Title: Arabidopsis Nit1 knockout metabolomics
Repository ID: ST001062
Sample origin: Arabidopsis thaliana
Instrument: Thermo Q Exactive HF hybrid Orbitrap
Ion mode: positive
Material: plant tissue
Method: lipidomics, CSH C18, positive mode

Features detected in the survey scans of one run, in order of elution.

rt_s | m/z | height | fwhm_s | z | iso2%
744 | 380.2800 | 1.9e6 | 37 | - | -
744 | 214.1090 | 6.1e5 | 6 | - | -
744 | 214.0342 | 4.6e5 | 15 | - | -
744 | 279.1362 | 3.5e5 | 24 | - | -
745 | 191.0706 | 2.7e6 | 6 | - | -
745 | 493.4089 | 4.1e5 | 16 | - | -
746 | 419.3161 | 4.7e5 | 12 | 1 | -
746 | 130.1535 | 3.9e5 | 5 | - | -
746 | 135.0840 | 4.8e5 | 31 | - | -
746 | 151.0276 | 4.3e5 | 21 | - | -
747 | 857.7398 | 4.3e5 | 3 | 1 | -
747 | 130.1616 | 8.0e5 | 3 | - | -
747 | 213.2302 | 4.1e5 | 2 | - | -
747 | 214.9551 | 3.8e5 | 4 | - | -
748 | 142.0042 | 3.8e5 | 26 | - | -
749 | 121.0287 | 6.0e5 | 22 | - | -
749 | 209.0812 | 3.3e6 | 6 | 1 | -
749 | 159.0113 | 1.7e6 | 63 | - | -
749 | 167.0341 | 1.2e6 | 9 | - | -
749 | 279.1414 | 8.7e5 | 54 | - | -
749 | 338.3421 | 6.9e5 | 41 | - | -
749 | 371.2409 | 3.8e5 | 3 | - | -
750 | 214.0710 | 5.1e5 | 8 | - | -
751 | 219.0479 | 1.0e6 | 63 | - | -
751 | 130.0502 | 3.7e5 | 17 | - | -
752 | 352.2488 | 8.8e5 | 46 | - | -
753 | 265.1441 | 5.9e5 | 36 | - | -
753 | 381.2837 | 4.8e5 | 37 | - | -
753 | 279.1362 | 4.1e5 | 13 | - | -
754 | 130.1538 | 3.5e5 | 9 | - | -
754 | 243.0198 | 3.1e5 | 14 | - | -
754 | 214.0742 | 8.1e5 | 35 | - | -
755 | 132.1385 | 9.6e5 | 19 | - | -
756 | 323.1970 | 1.4e6 | 22 | - | -
756 | 338.2333 | 7.7e5 | 26 | - | -
757 | 342.1920 | 3.5e5 | 17 | - | -
757 | 464.3739 | 3.3e5 | 3 | - | -
757 | 149.0193 | 1.1e6 | 3 | - | -
758 | 214.1487 | 4.5e5 | 24 | - | -
758 | 214.0322 | 3.8e5 | 19 | - | -
758 | 237.0758 | 3.3e5 | 8 | - | -
758 | 180.1597 | 3.0e5 | 3 | - | -
759 | 277.9109 | 6.0e5 | 19 | - | -
759 | 210.0844 | 5.4e5 | 2 | - | -
759 | 435.3223 | 4.5e5 | 14 | 1 | -
759 | 256.1366 | 3.2e5 | 16 | - | -
759 | 464.3740 | 3.1e5 | 2 | - | -
759 | 144.1749 | 1.2e6 | 57 | - | -
759 | 130.1651 | 4.2e5 | 6 | - | -
760 | 414.2702 | 9.9e5 | 5 | 1 | -
760 | 345.8981 | 3.3e5 | 4 | - | -
760 | 256.8210 | 3.3e5 | 3 | - | -
761 | 206.8941 | 4.3e5 | 3 | - | -
761 | 579.2935 | 3.6e5 | 5 | 1 | -
761 | 236.0721 | 3.0e6 | 24 | - | -
761 | 156.1134 | 1.9e6 | 20 | - | -
762 | 413.2668 | 3.5e6 | 8 | - | -
762 | 129.1025 | 7.9e5 | 22 | - | -
762 | 243.9421 | 3.8e5 | 2 | - | -
762 | 216.9230 | 2.9e6 | 3 | - | -
762 | 218.9201 | 8.4e5 | 3 | - | -
762 | 284.9106 | 4.9e5 | 2 | - | -
762 | 410.8571 | 4.8e5 | 2 | - | -
762 | 178.0953 | 4.5e5 | 3 | - | -
762 | 342.8693 | 4.3e5 | 2 | - | -
762 | 124.0872 | 4.3e5 | 5 | - | -
762 | 546.8319 | 3.7e5 | 2 | - | -
762 | 344.8661 | 3.5e5 | 2 | - | -
762 | 478.8446 | 3.4e5 | 2 | - | -
762 | 247.1670 | 2.6e6 | 3 | 1 | -
762 | 362.9269 | 2.1e6 | 2 | - | -
762 | 430.9144 | 1.9e6 | 2 | - | -
762 | 317.1154 | 1.9e6 | 3 | 1 | 7
762 | 294.9395 | 1.1e6 | 2 | - | -
762 | 158.9643 | 1.1e6 | 3 | - | -
762 | 352.8981 | 1.0e6 | 2 | - | -
762 | 420.8855 | 9.3e5 | 2 | - | -
762 | 566.8893 | 8.3e5 | 2 | - | -
762 | 488.8732 | 7.3e5 | 2 | - | -
762 | 556.8607 | 5.5e5 | 2 | - | -
762 | 429.2409 | 5.0e5 | 2 | - | -
762 | 214.1091 | 4.1e5 | 11 | - | -
762 | 354.8950 | 3.5e5 | 2 | - | -
762 | 422.8826 | 3.2e5 | 2 | - | -
763 | 498.9019 | 1.1e6 | 2 | - | -
763 | 871.5748 | 8.0e5 | 2 | - | -
763 | 252.0460 | 7.0e5 | 7 | - | -
763 | 130.1638 | 6.0e5 | 10 | - | -
763 | 300.1451 | 3.1e6 | 4 | - | -
763 | 242.1211 | 2.3e6 | 3 | 1 | -
763 | 187.0579 | 1.7e6 | 3 | 1 | -
763 | 258.0980 | 1.6e6 | 5 | - | -
763 | 200.0741 | 1.1e6 | 8 | 1 | -
763 | 420.9688 | 5.5e5 | 3 | - | -
763 | 488.9566 | 4.2e5 | 3 | - | -
763 | 352.9813 | 3.4e5 | 2 | - | -
764 | 128.9537 | 2.3e6 | 2 | - | -
764 | 198.9569 | 1.3e6 | 2 | - | -
764 | 284.9939 | 1.1e6 | 2 | - | -
764 | 146.1655 | 1.0e6 | 2 | - | -
764 | 160.1810 | 4.0e5 | 2 | - | -
764 | 188.9282 | 3.6e5 | 2 | - | -
764 | 164.9208 | 9.2e5 | 3 | - | -
764 | 264.9287 | 6.4e5 | 3 | - | -
764 | 214.1489 | 3.2e5 | 2 | - | -
765 | 258.1503 | 6.5e5 | 7 | - | -
765 | 230.1406 | 6.5e5 | 7 | - | -
765 | 400.9036 | 3.6e5 | 2 | - | -
765 | 332.9164 | 3.3e5 | 3 | - | -
765 | 362.9269 | 1.1e6 | 4 | - | -
765 | 430.9145 | 8.6e5 | 4 | - | -
765 | 294.9395 | 6.2e5 | 4 | - | -
766 | 352.8980 | 4.4e5 | 5 | - | -
766 | 214.1452 | 3.4e5 | 5 | - | -
768 | 356.9101 | 4.4e5 | 9 | - | -
